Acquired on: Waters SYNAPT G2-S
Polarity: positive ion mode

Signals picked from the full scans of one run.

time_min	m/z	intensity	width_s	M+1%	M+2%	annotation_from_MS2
1.18	663.4513	7.9e5	14	42	-	Tris(2,4-di-tert-butylphenyl)phosphate, C42H63O4P [M+H]+
1.18	339.2886	3.6e5	14	-	-
1.18	575.5010	2.8e5	22	36	-
1.18	601.5164	2.7e5	22	38	-
1.18	313.2732	2.5e5	17	-	-
1.18	795.6260	1.7e5	14	57	16
1.18	327.0774	1.1e5	14	-	-
1.18	599.5011	9.8e4	22	39	-
1.18	269.2260	9.6e4	17	-	-
1.18	721.5040	9.5e4	14	46	13
1.18	812.6523	7.7e4	14	57	-
1.18	607.3887	7.0e4	17	38	-
1.18	197.0807	6.2e4	14	-	-
1.18	267.2103	6.0e4	14	-	-
1.18	685.5562	5.8e4	17	-	-
1.18	573.4854	4.7e4	14	-	-
1.18	701.4069	4.4e4	14	47	-
1.18	311.2573	3.4e4	21	-	-
1.18	833.5816	3.4e4	14	-	-
1.18	649.5153	2.8e4	22	-	-
1.18	623.5004	2.7e4	30	-	-
1.18	647.5005	2.6e4	17	42	-
1.18	524.4519	1.5e4	14	-	-
1.18	597.4848	1.3e4	17	-	-
1.18	165.0699	8.1e3	22	-	-
1.18	135.1172	5.4e3	24	-	-
1.24	430.2423	1.7e5	12	-	-
1.24	846.7516	1.2e5	22	55	-
1.24	844.7359	3.8e4	17	58	-
1.24	549.4848	1.8e4	29	-	-
1.24	820.7353	1.2e4	22	59	-
1.24	109.1013	8.7e3	21	-	-
1.24	213.1635	8.4e3	17	-	-
1.24	520.5068	7.9e3	12	-	-
1.24	818.7193	7.3e3	17	-	-
1.24	175.1479	7.3e3	17	-	-
1.24	157.1012	6.6e3	22	-	-
1.24	185.1322	5.3e3	26	-	-
1.24	147.1168	5.1e3	21	-	-
1.24	240.2686	5.0e3	21	-	-
